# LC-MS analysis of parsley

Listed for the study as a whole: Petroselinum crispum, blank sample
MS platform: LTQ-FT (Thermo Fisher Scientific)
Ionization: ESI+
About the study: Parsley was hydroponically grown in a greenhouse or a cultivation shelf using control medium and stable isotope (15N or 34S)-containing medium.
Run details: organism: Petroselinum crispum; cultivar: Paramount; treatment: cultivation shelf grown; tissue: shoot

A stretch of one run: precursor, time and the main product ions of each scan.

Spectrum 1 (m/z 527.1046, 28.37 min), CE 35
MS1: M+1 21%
(409.087 100)
(351.106 10)
(393.193 2)
(166.155 2)
(379.181 2)
(509.271 1)
(375.307 1)

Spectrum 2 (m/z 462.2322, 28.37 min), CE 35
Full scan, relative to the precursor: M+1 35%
(166.069 100)
(444.266 6)
(134.993 4)
(418.218 3)
(297.200 3)
(311.195 2)
(315.044 2)
(301.159 1)
(416.209 1)
(372.137 1)

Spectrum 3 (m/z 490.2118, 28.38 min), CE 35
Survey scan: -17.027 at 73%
(472.696 100)
(338.804 42)
(471.896 24)
(321.060 14)
(306.096 13)
(454.023 12)
(295.849 9)
(162.889 9)
(144.972 9)
(343.043 8)

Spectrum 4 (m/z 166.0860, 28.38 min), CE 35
(120.006 100)
(148.987 4)

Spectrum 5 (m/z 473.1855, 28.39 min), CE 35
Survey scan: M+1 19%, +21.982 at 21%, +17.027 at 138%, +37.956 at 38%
(429.355 100)
(455.291 79)
(310.188 74)
(454.229 48)
(166.106 46)
(311.086 45)
(355.185 42)
(464.380 32)
(382.373 30)
(339.180 29)

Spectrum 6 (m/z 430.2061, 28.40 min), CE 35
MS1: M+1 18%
(166.092 100)
(412.261 2)
(264.932 2)

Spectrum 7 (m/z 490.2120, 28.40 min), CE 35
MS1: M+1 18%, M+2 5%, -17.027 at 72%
(472.930 100)
(338.907 35)
(472.119 26)
(296.696 19)
(306.064 13)
(166.191 12)
(321.066 12)
(452.214 9)
(320.294 8)
(274.129 8)

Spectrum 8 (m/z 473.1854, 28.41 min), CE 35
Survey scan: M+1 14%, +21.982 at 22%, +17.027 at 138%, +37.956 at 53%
(455.271 100)
(429.361 93)
(355.083 81)
(311.222 60)
(308.125 48)
(454.370 35)
(456.315 35)
(338.951 34)
(409.233 30)
(387.203 23)

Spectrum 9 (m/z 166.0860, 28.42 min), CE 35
(119.985 100)
(148.976 5)

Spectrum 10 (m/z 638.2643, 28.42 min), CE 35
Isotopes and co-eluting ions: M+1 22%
(338.899 100)
(476.174 52)
(321.099 51)
(308.911 43)
(472.676 26)
(454.948 25)
(460.390 24)
(320.137 22)
(619.401 19)
(591.917 19)

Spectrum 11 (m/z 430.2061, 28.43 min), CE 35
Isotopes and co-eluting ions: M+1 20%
(166.015 100)
(264.884 3)
(412.335 2)
(411.374 1)
(339.781 1)

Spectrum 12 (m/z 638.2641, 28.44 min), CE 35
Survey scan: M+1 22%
(339.041 100)
(320.937 74)
(504.102 60)
(310.953 33)
(619.423 30)
(476.183 28)
(296.673 25)
(472.364 22)
(620.261 20)
(473.056 15)

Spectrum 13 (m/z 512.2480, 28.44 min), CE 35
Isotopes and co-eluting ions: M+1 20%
(336.166 100)
(166.079 79)
(335.231 55)
(394.215 12)
(350.198 4)
(452.367 3)
(493.445 3)
(426.094 3)
(494.287 2)
(445.804 2)

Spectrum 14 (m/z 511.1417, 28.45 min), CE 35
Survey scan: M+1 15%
(335.143 100)
(393.120 10)
(493.225 1)

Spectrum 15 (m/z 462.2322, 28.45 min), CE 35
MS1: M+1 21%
(166.095 100)
(296.823 6)
(444.132 4)
(134.985 3)
(418.321 3)
(301.062 3)
(443.320 2)
(311.131 1)
(445.149 1)
(300.279 1)

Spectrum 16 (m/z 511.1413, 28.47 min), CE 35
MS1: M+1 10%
(335.158 100)
(393.232 7)
(425.138 1)

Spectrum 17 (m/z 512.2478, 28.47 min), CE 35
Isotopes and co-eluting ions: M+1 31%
(336.168 100)
(166.077 97)
(335.226 92)
(394.146 13)
(350.318 3)
(148.958 3)
(379.362 2)
(393.140 2)
(476.330 2)
(360.207 2)

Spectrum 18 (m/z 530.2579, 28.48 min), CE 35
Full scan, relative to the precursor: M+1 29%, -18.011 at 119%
(166.007 100)
(166.940 16)
(512.243 13)
(412.050 10)
(311.067 6)
(511.385 5)
(365.030 2)
(352.885 2)
(354.206 2)
(348.113 2)

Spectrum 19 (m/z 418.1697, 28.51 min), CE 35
(238.076 100)
(400.134 13)
(286.041 12)
(147.991 9)
(166.064 5)
(268.018 4)
(382.196 4)
(202.136 3)
(408.804 3)
(256.013 2)

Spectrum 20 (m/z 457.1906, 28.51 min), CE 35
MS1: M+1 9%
(321.009 100)
(338.908 76)
(439.198 50)
(280.988 28)
(162.847 21)
(438.255 18)
(421.305 15)
(320.193 13)
(144.989 12)
(277.117 12)

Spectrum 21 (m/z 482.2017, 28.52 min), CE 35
(165.987 100)
(464.217 10)
(320.318 4)
(319.293 3)
(350.175 3)
(349.283 3)
(435.694 2)
(451.385 2)
(465.473 2)
(424.216 2)

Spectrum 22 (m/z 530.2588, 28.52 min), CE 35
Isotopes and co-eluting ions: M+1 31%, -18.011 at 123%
(165.955 100)
(512.222 23)
(167.034 12)
(364.915 5)
(311.237 4)
(494.342 4)
(368.333 3)
(412.071 3)
(425.654 2)
(383.398 2)

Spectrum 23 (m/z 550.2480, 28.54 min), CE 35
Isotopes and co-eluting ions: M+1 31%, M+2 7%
(166.078 100)
(298.173 19)
(252.945 14)
(222.945 4)
(531.661 4)
(418.208 3)
(493.546 3)
(417.392 3)
(532.438 3)
(295.070 3)

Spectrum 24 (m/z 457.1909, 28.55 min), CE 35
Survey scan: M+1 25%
(320.973 100)
(339.001 99)
(439.002 65)
(438.227 45)
(281.000 30)
(338.370 26)
(320.333 21)
(447.929 15)
(303.024 14)
(280.207 14)

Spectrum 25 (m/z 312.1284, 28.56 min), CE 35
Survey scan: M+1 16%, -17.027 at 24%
(276.917 100)
(231.013 23)
(248.798 11)
(259.094 5)
(105.009 3)
(127.037 2)
(265.997 2)

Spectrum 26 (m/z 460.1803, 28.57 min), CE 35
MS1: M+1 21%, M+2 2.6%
(165.988 100)
(283.201 1)

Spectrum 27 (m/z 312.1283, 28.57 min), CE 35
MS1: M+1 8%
(276.873 100)
(231.090 22)
(259.026 7)
(249.085 7)
(104.979 3)
(127.031 2)
(266.082 1)

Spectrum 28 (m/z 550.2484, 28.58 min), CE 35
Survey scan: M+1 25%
(166.009 100)
(298.153 17)
(253.068 6)
(460.195 6)
(417.921 6)
(532.460 3)
(421.248 3)
(222.838 2)
(208.061 2)
(405.437 2)

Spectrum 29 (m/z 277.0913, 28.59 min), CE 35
(235.180 100)
(231.010 63)
(259.159 57)
(268.095 14)
(126.944 13)
(217.088 7)
(202.926 7)
(189.175 7)
(201.058 6)
(260.255 5)

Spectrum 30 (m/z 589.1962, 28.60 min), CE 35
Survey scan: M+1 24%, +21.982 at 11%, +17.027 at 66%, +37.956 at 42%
(571.029 100)
(571.784 69)
(523.980 64)
(570.387 57)
(501.488 47)
(567.110 45)
(456.016 44)
(441.342 29)
(375.301 27)
(316.278 27)

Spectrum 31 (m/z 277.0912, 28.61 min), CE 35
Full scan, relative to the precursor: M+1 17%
(235.193 100)
(231.037 72)
(259.059 52)
(127.064 16)
(268.126 15)
(247.085 7)
(217.064 7)
(232.239 7)
(205.224 5)
(189.130 5)

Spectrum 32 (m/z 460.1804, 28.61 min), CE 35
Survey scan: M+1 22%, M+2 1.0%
(165.975 100)
(166.991 19)
(313.968 9)
(443.245 2)
(438.090 2)
(442.422 1)
(219.048 1)

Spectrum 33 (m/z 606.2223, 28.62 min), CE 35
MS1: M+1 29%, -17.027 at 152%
(410.783 100)
(393.198 57)
(587.722 39)
(402.201 37)
(526.403 24)
(542.644 23)
(525.229 19)
(401.290 19)
(456.956 19)
(412.268 18)

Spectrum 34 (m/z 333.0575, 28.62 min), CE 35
(315.148 100)
(289.149 95)
(287.163 35)
(324.179 30)
(314.202 28)
(316.286 25)
(185.049 24)
(171.107 18)
(152.941 14)
(169.973 14)

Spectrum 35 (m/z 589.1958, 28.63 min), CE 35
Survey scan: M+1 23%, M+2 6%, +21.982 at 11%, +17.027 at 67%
(567.059 100)
(443.136 93)
(351.302 84)
(574.019 71)
(545.242 57)
(413.055 55)
(478.178 54)
(570.238 44)
(470.957 42)
(417.727 40)

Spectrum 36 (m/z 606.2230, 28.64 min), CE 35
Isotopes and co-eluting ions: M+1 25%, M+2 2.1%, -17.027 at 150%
(411.150 100)
(410.323 55)
(587.296 46)
(248.884 45)
(588.197 40)
(393.039 34)
(401.477 24)
(402.199 21)
(556.665 21)
(403.254 19)

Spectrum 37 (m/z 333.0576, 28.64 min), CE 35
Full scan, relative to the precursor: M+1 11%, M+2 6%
(289.101 100)
(315.001 81)
(273.203 21)
(297.052 18)
(261.155 15)
(171.087 11)
(290.180 9)
(305.147 8)
(279.150 8)
(243.267 7)

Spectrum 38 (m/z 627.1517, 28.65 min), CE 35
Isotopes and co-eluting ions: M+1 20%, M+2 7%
(539.207 100)
(583.328 27)
(497.304 11)
(494.109 11)
(349.067 8)
(582.695 6)
(463.937 6)
(495.296 5)
(608.278 4)
(335.219 4)

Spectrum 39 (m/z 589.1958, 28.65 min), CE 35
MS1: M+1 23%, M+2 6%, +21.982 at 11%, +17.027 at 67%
(571.517 100)
(572.195 60)
(546.233 47)
(563.828 39)
(409.098 34)
(458.074 32)
(443.279 32)
(372.277 29)
(374.959 28)
(465.550 23)

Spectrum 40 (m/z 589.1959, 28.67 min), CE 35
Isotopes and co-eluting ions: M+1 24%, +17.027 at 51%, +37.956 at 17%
(572.298 100)
(571.232 48)
(579.590 31)
(546.417 31)
(551.491 30)
(470.155 29)
(414.448 25)
(462.444 25)
(573.483 23)
(396.345 21)

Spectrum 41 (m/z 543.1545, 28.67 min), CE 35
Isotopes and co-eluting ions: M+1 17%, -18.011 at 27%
(524.707 100)
(525.407 94)
(395.230 54)
(335.079 36)
(499.283 30)
(426.099 29)
(372.983 28)
(496.955 27)
(507.255 25)
(479.241 21)

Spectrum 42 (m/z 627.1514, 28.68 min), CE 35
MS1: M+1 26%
(539.130 100)
(497.211 19)
(349.139 18)
(583.232 11)
(333.084 6)
(457.734 5)
(580.918 5)
(541.170 5)
(608.245 5)
(331.053 4)

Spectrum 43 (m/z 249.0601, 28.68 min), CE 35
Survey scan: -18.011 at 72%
(231.119 100)
(126.982 35)
(193.024 26)
(206.164 13)
(207.110 13)
(213.133 11)
(204.971 11)
(203.080 10)
(150.181 10)
(175.071 9)

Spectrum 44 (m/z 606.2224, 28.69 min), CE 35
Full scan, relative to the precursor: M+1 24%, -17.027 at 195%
(410.980 100)
(445.067 52)
(588.442 51)
(407.292 43)
(589.480 36)
(245.276 26)
(525.969 20)
(544.120 17)
(489.459 16)
(313.055 15)

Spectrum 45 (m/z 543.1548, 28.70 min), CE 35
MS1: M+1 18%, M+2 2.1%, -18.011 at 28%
(524.921 100)
(478.984 61)
(525.547 41)
(497.014 33)
(481.801 28)
(249.025 20)
(372.461 19)
(380.286 17)
(422.264 17)
(519.476 16)

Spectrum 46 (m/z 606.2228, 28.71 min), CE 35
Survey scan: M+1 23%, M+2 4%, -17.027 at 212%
(407.341 100)
(445.221 92)
(245.205 54)
(474.095 41)
(518.856 28)
(589.095 27)
(474.920 26)
(487.310 20)
(249.022 19)
(422.317 19)

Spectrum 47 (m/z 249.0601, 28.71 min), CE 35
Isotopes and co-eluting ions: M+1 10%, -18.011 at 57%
(231.130 100)
(127.027 41)
(192.989 36)
(205.131 20)
(230.258 13)
(173.007 12)
(203.047 11)
(234.131 10)
(221.176 10)
(189.040 8)

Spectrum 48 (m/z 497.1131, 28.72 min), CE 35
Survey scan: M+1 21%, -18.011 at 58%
(479.042 100)
(320.335 56)
(461.117 38)
(319.124 36)
(478.010 15)
(321.331 13)
(453.119 12)
(349.661 8)
(335.080 7)
(429.248 6)

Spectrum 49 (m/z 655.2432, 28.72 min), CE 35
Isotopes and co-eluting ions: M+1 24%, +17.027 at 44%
(637.762 100)
(608.817 57)
(360.725 51)
(618.377 47)
(636.292 45)
(492.347 41)
(342.126 30)
(511.140 28)
(611.341 28)
(308.184 26)

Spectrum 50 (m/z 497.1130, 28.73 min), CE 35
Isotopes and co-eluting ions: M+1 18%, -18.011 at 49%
(479.017 100)
(320.160 49)
(319.287 37)
(321.333 31)
(461.220 26)
(349.332 11)
(443.298 7)
(350.119 6)
(440.066 6)
(453.547 5)

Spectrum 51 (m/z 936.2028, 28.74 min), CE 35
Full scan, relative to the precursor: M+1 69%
(641.137 100)
(595.994 74)
(556.059 71)
(640.357 41)
(642.061 35)
(431.874 30)
(804.068 28)
(554.119 21)
(585.084 19)
(743.236 18)

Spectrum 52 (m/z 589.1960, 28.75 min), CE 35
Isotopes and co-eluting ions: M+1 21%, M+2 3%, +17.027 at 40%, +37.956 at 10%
(518.357 100)
(548.135 84)
(572.159 78)
(461.846 74)
(478.725 65)
(574.026 60)
(458.453 57)
(346.403 53)
(582.089 47)
(462.512 42)

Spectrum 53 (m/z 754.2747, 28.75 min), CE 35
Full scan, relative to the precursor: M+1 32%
(584.812 100)
(584.126 81)
(679.344 75)
(408.169 71)
(624.244 64)
(565.694 56)
(339.047 55)
(622.092 53)
(680.862 36)
(460.352 34)

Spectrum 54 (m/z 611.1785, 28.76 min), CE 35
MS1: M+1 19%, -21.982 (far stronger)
(523.110 100)
(592.343 77)
(593.132 71)
(478.357 51)
(449.219 44)
(274.117 38)
(481.105 38)
(318.121 36)
(287.159 28)
(435.295 25)

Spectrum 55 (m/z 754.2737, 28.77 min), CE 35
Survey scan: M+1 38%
(656.225 100)
(742.238 52)
(624.534 42)
(556.362 38)
(607.049 37)
(625.379 35)
(469.307 25)
(632.878 25)
(555.418 24)
(533.497 24)

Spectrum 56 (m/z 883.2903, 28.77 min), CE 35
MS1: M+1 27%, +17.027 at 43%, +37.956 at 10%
(840.365 100)
(848.310 26)
(865.268 23)
(750.717 18)
(700.309 13)
(457.533 13)
(614.304 11)
(864.257 9)
(669.296 8)

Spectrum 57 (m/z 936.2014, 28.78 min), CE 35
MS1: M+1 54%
(640.776 100)
(642.099 81)
(556.135 59)
(510.078 55)
(378.131 46)
(640.003 41)
(585.151 32)
(555.159 20)
(559.130 18)
(492.012 17)

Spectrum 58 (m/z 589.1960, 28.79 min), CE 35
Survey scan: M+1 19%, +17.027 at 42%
(573.238 100)
(416.325 72)
(582.387 71)
(575.059 57)
(478.440 51)
(470.351 49)
(583.502 41)
(545.389 34)
(380.964 31)
(344.131 28)

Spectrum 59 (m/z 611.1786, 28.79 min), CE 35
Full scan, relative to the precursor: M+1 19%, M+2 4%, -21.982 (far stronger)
(523.099 100)
(593.415 87)
(317.167 77)
(478.551 70)
(567.267 42)
(449.307 41)
(286.924 36)
(321.261 35)
(564.850 32)
(592.261 26)

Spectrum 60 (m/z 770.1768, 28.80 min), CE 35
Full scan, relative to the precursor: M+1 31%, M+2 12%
(641.230 100)
(566.155 39)
(695.302 18)
(752.279 9)
(554.324 5)
(512.180 3)
(623.224 3)
(677.204 2)
(548.199 2)
(538.206 2)

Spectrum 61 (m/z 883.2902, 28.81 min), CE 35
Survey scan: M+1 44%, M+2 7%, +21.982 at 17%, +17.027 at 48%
(840.392 100)
(865.595 68)
(815.205 51)
(541.473 30)
(687.545 29)
(353.247 25)
(750.429 14)
(665.895 12)
(864.684 10)
(342.307 8)

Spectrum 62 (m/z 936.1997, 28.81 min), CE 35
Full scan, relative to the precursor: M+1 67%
(641.929 100)
(555.949 49)
(596.190 9)
(514.034 8)
(510.217 5)
(918.657 5)
(551.761 4)
(677.035 4)
(470.366 4)
(673.232 3)

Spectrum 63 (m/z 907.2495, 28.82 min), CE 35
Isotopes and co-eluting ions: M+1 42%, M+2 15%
(613.091 100)
(527.057 65)
(566.990 65)
(481.194 52)
(860.945 49)
(612.394 18)
(531.057 17)
(821.002 15)
(521.183 12)
(778.986 12)

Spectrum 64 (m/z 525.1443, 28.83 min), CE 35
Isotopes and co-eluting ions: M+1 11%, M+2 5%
(507.197 100)
(478.858 86)
(460.990 76)
(442.951 48)
(506.333 46)
(489.148 37)
(277.278 36)
(363.291 29)
(515.688 26)
(516.624 26)

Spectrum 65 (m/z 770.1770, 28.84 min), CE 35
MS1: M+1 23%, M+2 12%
(641.253 100)
(566.183 35)
(695.226 15)
(752.278 9)
(554.207 5)
(677.404 3)
(623.205 3)
(538.298 2)
(512.261 2)
(572.210 2)

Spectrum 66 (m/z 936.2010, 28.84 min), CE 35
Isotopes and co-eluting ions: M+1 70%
(642.021 100)
(556.113 51)
(595.841 15)
(510.085 11)
(559.987 8)
(640.912 8)
(918.536 7)
(643.127 6)
(523.594 4)
(439.840 4)

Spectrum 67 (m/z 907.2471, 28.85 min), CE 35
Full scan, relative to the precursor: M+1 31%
(612.949 100)
(860.977 69)
(566.978 59)
(527.154 52)
(481.014 35)
(815.043 16)
(524.686 13)
(824.837 10)
(531.064 9)
(779.036 9)

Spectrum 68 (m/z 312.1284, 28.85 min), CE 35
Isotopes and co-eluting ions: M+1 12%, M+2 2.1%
(277.863 100)
(231.961 16)
(249.986 7)
(259.961 6)
(231.010 5)
(295.097 3)
(248.946 2)
(105.014 2)
(126.934 1)
(267.174 1)

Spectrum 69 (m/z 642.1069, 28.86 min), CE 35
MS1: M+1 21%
(556.046 100)
(595.969 41)
(559.986 18)
(555.441 17)
(510.133 16)
(506.258 16)
(566.199 12)
(624.490 10)
(344.184 9)
(512.170 8)

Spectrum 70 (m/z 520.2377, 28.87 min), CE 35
(166.087 100)
(298.230 6)
(502.334 5)
(358.247 3)
(501.233 3)
(387.228 2)
(290.269 2)
(503.394 2)
(166.961 1)
(388.309 1)

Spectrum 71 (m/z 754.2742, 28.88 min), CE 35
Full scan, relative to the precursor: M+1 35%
(584.386 100)
(702.973 49)
(706.934 49)
(630.878 41)
(585.430 38)
(566.455 29)
(590.111 27)
(419.405 27)
(625.464 24)
(539.806 22)

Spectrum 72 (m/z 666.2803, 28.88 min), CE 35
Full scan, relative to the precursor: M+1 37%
(648.248 100)
(649.226 93)
(652.227 73)
(574.271 66)
(467.010 65)
(328.199 64)
(547.000 55)
(497.402 51)
(635.653 48)
(468.340 47)

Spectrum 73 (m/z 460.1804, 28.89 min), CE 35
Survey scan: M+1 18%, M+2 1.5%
(166.005 100)
(167.028 31)
(314.192 20)
(168.019 5)
(438.227 3)
(296.798 3)
(291.051 2)
(134.992 2)
(444.175 2)
(315.201 2)

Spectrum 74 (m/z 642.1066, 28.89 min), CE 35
(555.077 100)
(557.144 55)
(556.010 44)
(513.073 32)
(595.985 21)
(597.091 15)
(559.961 11)
(391.101 8)
(579.017 8)
(305.098 7)

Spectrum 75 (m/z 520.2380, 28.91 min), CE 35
(166.017 100)
(298.168 4)
(502.322 3)
(501.312 3)
(387.441 2)
(335.158 2)
(476.331 1)

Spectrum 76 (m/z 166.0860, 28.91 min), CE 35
(119.997 100)
(149.044 4)

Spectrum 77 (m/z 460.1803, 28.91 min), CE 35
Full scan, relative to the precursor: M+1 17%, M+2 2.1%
(165.992 100)
(167.037 42)
(314.203 16)
(296.677 3)
(168.089 3)
(291.145 3)
(134.895 3)
(438.319 2)
(443.199 2)
(315.171 1)

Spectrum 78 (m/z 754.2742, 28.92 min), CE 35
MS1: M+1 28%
(584.510 100)
(585.498 100)
(737.343 74)
(661.889 50)
(599.412 49)
(738.074 39)
(701.515 39)
(654.957 27)
(709.219 24)
(693.277 23)

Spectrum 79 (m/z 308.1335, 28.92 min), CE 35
(145.975 100)
(127.986 9)
(178.969 6)
(100.000 5)
(290.087 4)
(110.008 4)
(132.079 2)
(289.166 2)
(130.136 1)
(162.014 1)

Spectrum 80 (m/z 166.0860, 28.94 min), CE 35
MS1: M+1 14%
(119.993 100)
(148.998 5)

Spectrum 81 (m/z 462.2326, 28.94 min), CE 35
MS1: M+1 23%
(166.033 100)
(167.125 27)
(314.198 8)
(168.071 4)
(296.708 3)
(134.849 3)
(291.215 2)
(438.403 2)
(330.381 1)

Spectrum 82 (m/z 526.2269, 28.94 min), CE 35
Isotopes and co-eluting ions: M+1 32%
(165.999 100)
(201.035 52)
(167.076 6)
(182.926 6)
(153.087 6)
(510.245 5)
(362.693 5)
(352.170 4)
(481.218 3)
(438.177 3)

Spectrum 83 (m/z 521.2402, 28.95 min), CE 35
(165.991 100)
(167.098 52)
(497.233 20)
(503.211 14)
(298.295 7)
(461.857 6)
(502.280 6)
(419.997 6)
(455.143 5)
(458.029 5)

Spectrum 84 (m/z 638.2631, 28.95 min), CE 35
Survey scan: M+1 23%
(491.177 100)
(320.960 64)
(620.477 56)
(473.089 56)
(293.152 49)
(504.204 48)
(476.300 45)
(619.335 35)
(339.197 34)
(320.150 28)

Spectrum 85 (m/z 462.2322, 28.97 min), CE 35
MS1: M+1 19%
(165.983 100)
(167.031 22)
(314.243 7)
(296.888 3)
(134.939 3)
(168.024 2)
(418.176 1)
(443.245 1)

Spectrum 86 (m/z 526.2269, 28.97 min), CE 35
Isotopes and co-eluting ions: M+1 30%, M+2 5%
(166.051 100)
(201.048 54)
(165.164 14)
(153.124 7)
(511.309 7)
(167.088 6)
(413.133 6)
(509.915 5)
(182.941 5)
(408.073 4)

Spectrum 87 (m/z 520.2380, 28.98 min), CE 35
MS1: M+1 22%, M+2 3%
(165.987 100)
(166.972 56)
(496.846 35)
(503.427 11)
(345.355 8)
(501.370 6)
(477.345 5)
(299.272 5)
(298.183 5)
(511.567 5)

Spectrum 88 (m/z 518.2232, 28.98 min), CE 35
(165.996 100)
(335.028 15)
(299.095 13)
(317.039 7)
(172.872 6)
(353.040 6)
(500.300 4)
(281.060 4)
(501.188 2)
(371.263 2)

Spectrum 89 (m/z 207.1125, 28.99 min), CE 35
(189.090 100)
(151.005 61)
(133.060 37)
(163.095 35)
(145.114 23)
(160.975 20)
(146.956 17)
(179.045 13)
(128.952 11)
(119.090 11)

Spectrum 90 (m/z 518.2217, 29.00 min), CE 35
(166.021 100)
(334.909 11)
(298.978 8)
(317.063 5)
(172.999 4)
(281.093 4)
(353.098 4)
(500.134 4)
(155.093 2)
(501.344 2)

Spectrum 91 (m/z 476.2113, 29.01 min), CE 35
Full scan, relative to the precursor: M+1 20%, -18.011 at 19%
(166.015 100)
(329.151 9)
(458.221 9)
(339.253 5)
(357.359 4)
(310.097 3)
(455.557 3)
(149.004 3)
(311.190 2)
(343.297 2)

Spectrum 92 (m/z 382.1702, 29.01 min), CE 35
(220.120 100)
(364.278 83)
(346.429 15)
(363.369 8)
(136.128 5)
(202.060 5)
(336.343 5)
(310.265 4)
(270.287 3)
(269.310 3)

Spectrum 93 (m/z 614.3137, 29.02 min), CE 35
(287.271 100)
(509.842 95)
(596.413 90)
(568.027 72)
(482.028 52)
(527.827 42)
(319.119 37)
(595.547 32)
(467.437 25)
(548.163 25)

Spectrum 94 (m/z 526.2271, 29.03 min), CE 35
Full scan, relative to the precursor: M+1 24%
(166.105 100)
(508.203 1)

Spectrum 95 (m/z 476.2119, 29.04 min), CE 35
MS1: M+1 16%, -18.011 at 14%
(166.046 100)
(458.272 7)
(329.282 5)
(149.021 5)
(328.169 2)
(339.197 2)
(310.211 2)
(459.302 1)
(357.204 1)

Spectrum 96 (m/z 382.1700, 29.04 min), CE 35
(220.181 100)
(364.353 73)
(346.255 22)
(363.296 22)
(135.950 11)
(353.235 4)
(368.844 4)
(277.829 4)
(148.192 4)
(328.370 4)

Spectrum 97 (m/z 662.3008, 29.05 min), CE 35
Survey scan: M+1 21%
(281.047 100)
(644.162 79)
(587.126 71)
(579.218 59)
(643.539 46)
(546.365 43)
(443.210 43)
(452.696 41)
(500.129 35)
(619.076 35)

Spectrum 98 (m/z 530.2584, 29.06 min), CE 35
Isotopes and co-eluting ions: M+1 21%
(167.042 100)
(166.047 71)
(512.141 63)
(347.063 19)
(444.178 12)
(346.406 12)
(149.111 9)
(513.566 8)
(494.154 8)
(487.856 7)

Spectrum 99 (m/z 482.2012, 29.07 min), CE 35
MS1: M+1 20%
(166.007 100)
(319.041 5)
(350.104 2)
(320.174 2)
(463.336 2)
(464.213 2)
(437.868 1)
(334.347 1)
(335.224 1)
(435.092 1)

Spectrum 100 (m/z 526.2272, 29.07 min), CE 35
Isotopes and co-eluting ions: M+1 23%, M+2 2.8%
(166.094 100)
(508.167 6)
(480.271 2)
(466.564 2)
(468.523 1)
(517.110 1)
(505.821 1)
(472.956 1)
(514.886 1)
(427.881 1)

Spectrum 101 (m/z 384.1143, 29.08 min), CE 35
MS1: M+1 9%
(252.069 100)

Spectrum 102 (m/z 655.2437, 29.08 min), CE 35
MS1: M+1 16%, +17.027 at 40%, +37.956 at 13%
(636.257 100)
(637.272 93)
(342.255 53)
(621.443 45)
(608.790 44)
(475.190 43)
(510.916 41)
(645.607 36)
(403.305 32)
(562.514 32)

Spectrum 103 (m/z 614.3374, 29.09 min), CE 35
(527.927 100)
(568.014 57)
(596.422 56)
(602.231 38)
(464.150 37)
(510.036 32)
(452.340 31)
(406.167 28)
(319.681 23)
(525.834 21)

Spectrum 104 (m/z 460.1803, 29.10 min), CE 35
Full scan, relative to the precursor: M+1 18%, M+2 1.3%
(165.992 100)

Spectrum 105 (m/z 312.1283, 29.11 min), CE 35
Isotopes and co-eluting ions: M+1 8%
(276.893 100)
(231.118 23)
(248.981 9)
(259.064 5)
(104.974 3)
(126.989 2)
(266.060 2)

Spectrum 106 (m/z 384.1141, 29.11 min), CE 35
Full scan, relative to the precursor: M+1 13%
(252.086 100)

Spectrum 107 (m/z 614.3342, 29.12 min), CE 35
(528.123 100)
(567.996 83)
(510.029 51)
(452.241 38)
(527.000 37)
(595.477 37)
(596.240 31)
(482.143 25)
(423.987 20)
(484.393 19)

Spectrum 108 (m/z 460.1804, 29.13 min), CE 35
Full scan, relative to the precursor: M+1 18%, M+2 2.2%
(166.014 100)

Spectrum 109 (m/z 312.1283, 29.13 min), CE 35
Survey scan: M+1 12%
(276.872 100)
(230.922 25)
(249.027 8)
(259.044 5)
(104.968 3)
(127.017 1)
(266.165 1)

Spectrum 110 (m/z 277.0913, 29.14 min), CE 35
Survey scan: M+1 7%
(230.967 100)
(235.119 70)
(259.075 63)
(127.025 32)
(217.015 16)
(249.151 8)
(210.992 7)
(161.046 6)
(186.940 6)
(108.901 6)

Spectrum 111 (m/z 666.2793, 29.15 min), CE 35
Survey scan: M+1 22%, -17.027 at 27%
(468.075 100)
(512.153 89)
(620.642 80)
(511.066 50)
(503.483 34)
(504.373 34)
(600.820 30)
(597.913 30)
(621.807 29)
(348.958 29)

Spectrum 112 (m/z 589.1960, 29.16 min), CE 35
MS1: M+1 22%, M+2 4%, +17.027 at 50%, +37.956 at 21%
(413.104 100)
(571.543 32)
(570.505 17)
(244.204 16)
(440.782 14)
(429.090 11)
(537.765 10)
(479.087 9)
(560.762 9)
(344.240 8)

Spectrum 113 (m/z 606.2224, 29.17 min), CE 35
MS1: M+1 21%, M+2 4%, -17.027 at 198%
(443.362 100)
(588.387 83)
(587.574 74)
(508.258 35)
(529.709 34)
(560.924 32)
(547.192 32)
(430.230 31)
(534.492 26)
(442.279 26)

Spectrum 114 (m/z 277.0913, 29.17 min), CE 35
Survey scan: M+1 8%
(230.902 100)
(259.063 61)
(235.299 58)
(126.979 36)
(233.131 7)
(148.129 6)
(172.946 5)
(246.052 5)
(145.110 4)
(199.132 4)

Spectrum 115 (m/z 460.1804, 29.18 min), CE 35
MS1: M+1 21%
(166.055 100)
(314.096 28)
(167.029 12)
(291.052 5)
(438.029 4)
(443.141 4)
(415.217 2)
(219.109 2)
(442.292 1)
(231.098 1)

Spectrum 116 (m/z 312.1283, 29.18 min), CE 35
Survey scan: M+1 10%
(277.931 100)
(231.976 20)
(230.967 6)
(249.976 6)
(259.900 6)
(249.019 4)
(104.886 2)
(267.089 2)
(295.153 1)

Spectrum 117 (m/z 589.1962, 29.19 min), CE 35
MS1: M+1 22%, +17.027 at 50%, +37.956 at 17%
(413.236 100)
(501.254 33)
(529.237 25)
(570.603 21)
(503.318 19)
(572.380 18)
(385.232 15)
(480.992 15)
(428.205 14)
(459.093 13)

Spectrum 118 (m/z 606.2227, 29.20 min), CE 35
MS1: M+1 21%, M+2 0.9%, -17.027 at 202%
(443.326 100)
(588.471 91)
(395.258 84)
(587.551 63)
(474.315 45)
(444.209 40)
(544.410 38)
(526.257 32)
(485.063 26)
(512.300 23)
